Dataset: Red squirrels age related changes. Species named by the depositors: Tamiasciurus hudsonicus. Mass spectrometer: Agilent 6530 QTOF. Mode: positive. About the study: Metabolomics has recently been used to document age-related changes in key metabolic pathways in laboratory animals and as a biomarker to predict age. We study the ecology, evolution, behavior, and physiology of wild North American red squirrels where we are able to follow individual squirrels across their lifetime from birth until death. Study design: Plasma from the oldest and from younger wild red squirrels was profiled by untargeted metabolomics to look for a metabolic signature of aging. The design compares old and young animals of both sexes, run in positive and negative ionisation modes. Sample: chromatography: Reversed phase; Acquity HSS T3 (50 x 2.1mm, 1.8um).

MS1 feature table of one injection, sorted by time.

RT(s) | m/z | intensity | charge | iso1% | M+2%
833 | 143.960 | 5.2e3 | - | - | -
834 | 107.029 | 3.5e3 | - | - | -
835 | 203.128 | 5.7e3 | 1 | 14 | -
835 | 184.991 | 4.7e3 | - | - | -
835 | 185.117 | 1.3e4 | 1 | 10 | -
838 | 678.357 | 4.6e3 | 2 | 43 | -
842 | 385.200 | 2.0e4 | 1 | 25 | -
842 | 367.210 | 1.2e4 | 1 | 21 | 9
846 | 671.675 | 4.7e3 | 3 | 123 | -
847 | 347.160 | 1.7e4 | 1 | 23 | 7
850 | 689.589 | 8.3e3 | 2 | 129 | -
851 | 919.112 | 3.8e3 | 3 | 135 | -
851 | 689.839 | 1.3e4 | 2 | 45 | -
852 | 769.068 | 6.0e3 | 3 | 130 | -
852 | 919.790 | 3.8e3 | - | - | -
853 | 315.136 | 4.4e3 | 1 | 31 | -
854 | 755.984 | 6.2e3 | - | - | -
854 | 755.786 | 5.6e3 | - | - | -
854 | 756.186 | 5.5e3 | - | - | -
854 | 315.133 | 4.8e3 | - | - | -
854 | 670.993 | 7.1e3 | 3 | 112 | -
855 | 678.322 | 3.7e3 | 3 | 118 | -
856 | 217.087 | 5.0e3 | - | - | -
859 | 719.999 | 8.6e3 | - | - | -
859 | 720.203 | 6.9e3 | - | - | -
859 | 899.497 | 3.3e3 | 2 | 89 | -
860 | 719.799 | 8.2e3 | 1 | 12 | -
860 | 720.197 | 4.6e3 | - | - | -
860 | 720.400 | 4.0e3 | - | - | -
860 | 899.748 | 3.2e3 | 1 | 13 | -
860 | 241.142 | 6.5e3 | - | - | -
860 | 719.599 | 4.1e3 | 1 | 50 | -
861 | 209.116 | 3.7e3 | - | - | -
862 | 252.158 | 3.5e3 | - | - | -
863 | 277.106 | 4.3e3 | 1 | 20 | -
866 | 858.396 | 2.3e4 | 1 | 12 | -
866 | 858.596 | 2.2e4 | - | - | -
866 | 858.997 | 9.2e3 | - | - | -
866 | 367.210 | 5.3e3 | - | - | -
866 | 859.189 | 4.9e3 | - | - | -
866 | 858.197 | 1.9e4 | - | - | -
866 | 858.796 | 1.6e4 | - | - | -
866 | 857.999 | 8.8e3 | - | - | -
867 | 265.144 | 9.4e3 | 1 | 18 | -
867 | 858.990 | 8.5e3 | - | - | -
867 | 287.126 | 6.5e3 | 1 | 22 | -
867 | 163.112 | 1.2e4 | 1 | 12 | -
867 | 264.136 | 8.5e3 | - | - | -
867 | 247.133 | 4.0e3 | - | - | -
870 | 197.115 | 6.3e3 | 1 | 15 | -
875 | 314.234 | 3.4e3 | 1 | 35 | -
876 | 213.146 | 5.3e3 | - | - | -
878 | 315.136 | 7.2e3 | 1 | 22 | -
878 | 761.399 | 6.2e3 | 2 | 62 | -
882 | 830.430 | 8.4e3 | 3 | 136 | -
882 | 837.757 | 3.8e3 | 3 | 130 | -
883 | 261.111 | 1.3e4 | 1 | 16 | -
884 | 182.118 | 4.9e3 | - | - | -
885 | 367.210 | 4.9e3 | 1 | 23 | -
886 | 358.260 | 4.0e3 | - | - | -
888 | 115.111 | 3.3e3 | - | - | -
889 | 149.022 | 1.1e4 | - | - | -
889 | 191.164 | 6.4e3 | - | - | -
889 | 223.101 | 7.3e3 | - | - | -
889 | 59.050 | 5.0e3 | - | - | -
890 | 192.139 | 8.1e3 | - | - | -
890 | 315.122 | 4.1e3 | - | - | -
891 | 238.177 | 3.2e3 | - | - | -
892 | 216.195 | 3.4e3 | 1 | 14 | -
893 | 321.132 | 4.2e3 | - | - | -
894 | 184.990 | 5.3e3 | - | - | -
896 | 167.013 | 5.5e3 | - | - | -
898 | 199.133 | 3.4e3 | 1 | 17 | -
898 | 221.116 | 3.8e3 | 1 | 19 | -
899 | 149.004 | 3.1e3 | - | - | -
900 | 790.685 | 4.8e3 | 2 | 70 | -
903 | 143.963 | 5.9e3 | - | - | -
909 | 209.116 | 4.2e3 | - | - | -
910 | 245.079 | 1.7e4 | 1 | 15 | -
910 | 172.977 | 1.2e4 | - | - | -
910 | 177.057 | 5.4e3 | - | - | -
910 | 223.100 | 4.0e3 | - | - | -
912 | 657.685 | 4.6e3 | 3 | 113 | -
913 | 347.187 | 4.4e3 | 1 | 29 | -
918 | 695.363 | 1.7e4 | - | - | -
918 | 695.563 | 1.3e4 | - | - | -
918 | 695.762 | 9.7e3 | - | - | -
918 | 694.963 | 8.4e3 | 1 | 58 | -
918 | 579.470 | 8.2e3 | 3 | 75 | -
918 | 579.302 | 5.0e3 | 3 | 165 | -
918 | 868.704 | 4.6e3 | 2 | 99 | -
918 | 315.122 | 4.1e3 | - | - | -
918 | 490.208 | 3.7e3 | 1 | 37 | -
918 | 695.163 | 1.5e4 | 1 | 18 | -
918 | 868.954 | 5.2e3 | 2 | 53 | -
921 | 301.075 | 6.1e3 | - | - | -
922 | 233.118 | 1.2e4 | 1 | 17 | -
925 | 271.206 | 1.2e4 | 1 | 23 | -
925 | 413.138 | 7.5e3 | - | - | -
926 | 158.154 | 2.4e4 | 1 | 12 | 1
926 | 180.136 | 1.1e4 | 1 | 16 | -
927 | 489.174 | 5.1e3 | 1 | 30 | -
927 | 357.204 | 3.4e3 | - | - | -
928 | 271.065 | 4.4e3 | - | - | -
930 | 328.249 | 7.1e3 | 1 | 24 | 5
931 | 219.138 | 9.4e3 | 1 | 13 | -
931 | 367.210 | 1.8e4 | 1 | 21 | -
933 | 201.047 | 3.4e3 | 1 | 19 | 52
935 | 317.137 | 1.3e4 | 1 | 17 | -
936 | 149.019 | 3.7e3 | - | - | -
936 | 167.024 | 5.1e3 | - | - | -
937 | 821.434 | 7.3e3 | 2 | 93 | -
938 | 328.249 | 5.3e3 | 1 | 30 | -
938 | 423.172 | 3.6e3 | 1 | 34 | 44
940 | 167.016 | 5.7e3 | - | - | -
946 | 374.025 | 4.5e3 | 1 | 22 | 11
947 | 829.929 | 8.6e3 | 1 | 13 | -
947 | 663.942 | 8.3e3 | 1 | 15 | -
947 | 829.679 | 8.2e3 | 2 | 77 | -
947 | 663.744 | 4.9e3 | 1 | 46 | -
947 | 830.432 | 4.2e3 | - | - | -
948 | 664.143 | 8.6e3 | - | - | -
948 | 664.344 | 6.9e3 | - | - | -
948 | 829.429 | 4.6e3 | - | - | -
948 | 664.544 | 4.3e3 | - | - | -
948 | 830.426 | 4.0e3 | - | - | -
949 | 127.112 | 3.4e3 | - | - | -
949 | 315.124 | 1.2e4 | 1 | 18 | -
949 | 167.021 | 5.3e3 | - | - | -
950 | 247.131 | 5.8e3 | - | - | -
952 | 317.138 | 5.8e3 | - | - | -
953 | 167.017 | 5.4e3 | - | - | -
953 | 160.546 | 4.1e3 | 2 | 27 | -
953 | 336.055 | 3.8e3 | - | - | -
953 | 181.086 | 1.4e4 | 1 | 14 | -
953 | 138.550 | 5.8e3 | - | - | -
953 | 241.110 | 4.7e3 | - | - | -
955 | 274.185 | 3.2e3 | - | - | -
956 | 230.094 | 1.3e4 | - | - | -
956 | 248.129 | 6.4e3 | - | - | -
956 | 367.075 | 6.4e3 | 1 | 24 | -
956 | 499.144 | 5.8e3 | 1 | 29 | -
956 | 357.068 | 3.4e3 | 1 | 25 | -
957 | 315.120 | 1.7e4 | 1 | 18 | -
957 | 185.097 | 1.6e4 | 1 | 15 | -
957 | 155.542 | 1.5e4 | 2 | 21 | -
957 | 135.029 | 7.6e3 | - | - | -
957 | 326.049 | 5.5e3 | 1 | 27 | -
957 | 310.077 | 5.2e3 | - | - | -
957 | 275.067 | 3.9e3 | - | - | -
957 | 315.054 | 6.3e3 | - | - | -
957 | 250.076 | 5.1e3 | 2 | 26 | -
957 | 127.111 | 3.7e3 | - | - | -
960 | 226.180 | 2.1e4 | 1 | 18 | -
961 | 371.240 | 6.2e3 | 1 | 23 | -
962 | 317.137 | 4.3e3 | 1 | 22 | -
963 | 862.944 | 1.0e4 | 3 | 87 | -
963 | 740.093 | 8.5e3 | - | - | -
963 | 862.778 | 6.5e3 | 3 | 166 | -
963 | 739.666 | 6.2e3 | - | - | -
963 | 739.950 | 9.6e3 | - | - | -
963 | 739.808 | 8.5e3 | - | - | -
963 | 245.115 | 5.9e3 | - | - | -
963 | 740.232 | 5.7e3 | - | - | -
963 | 740.377 | 3.3e3 | - | - | -
964 | 223.133 | 6.2e3 | - | - | -
966 | 97.969 | 6.1e3 | - | - | -
972 | 142.966 | 5.6e3 | - | - | -
972 | 274.184 | 4.0e3 | - | - | -
973 | 167.014 | 5.7e3 | - | - | -
978 | 121.100 | 6.4e3 | - | - | -
978 | 250.178 | 1.4e4 | 1 | 20 | -
981 | 344.244 | 9.3e3 | 1 | 26 | 5
981 | 144.019 | 4.6e3 | - | - | -
981 | 519.200 | 3.6e3 | 1 | 38 | -
983 | 777.693 | 1.1e4 | 1 | 17 | -
984 | 317.137 | 6.2e3 | 1 | 24 | -
984 | 351.213 | 3.2e3 | - | - | -
985 | 96.962 | 3.5e3 | - | - | -
985 | 371.241 | 3.3e3 | - | - | -
988 | 437.150 | 5.2e3 | 1 | 29 | 37
989 | 285.081 | 3.1e3 | - | - | -
991 | 330.264 | 5.8e3 | - | - | -
992 | 275.127 | 4.5e3 | 1 | 16 | -
992 | 211.131 | 4.3e3 | - | - | -
994 | 193.120 | 3.3e3 | - | - | -
995 | 327.218 | 9.8e3 | 1 | 22 | -
995 | 309.207 | 7.5e3 | 1 | 23 | 7
995 | 291.196 | 5.6e3 | 1 | 21 | -
995 | 365.170 | 4.1e3 | 1 | 22 | -
995 | 167.107 | 3.8e3 | - | - | -
995 | 344.244 | 1.8e4 | 1 | 22 | 4
995 | 121.100 | 5.7e3 | - | - | -
998 | 409.164 | 2.1e4 | 1 | 26 | 5
998 | 387.182 | 1.3e4 | 1 | 26 | 6
998 | 404.208 | 6.6e3 | 1 | 35 | 6
998 | 143.960 | 6.7e3 | - | - | -
1000 | 277.145 | 4.4e3 | 1 | 21 | -
1002 | 299.140 | 4.7e3 | - | - | -
1003 | 317.137 | 7.7e3 | 1 | 22 | -
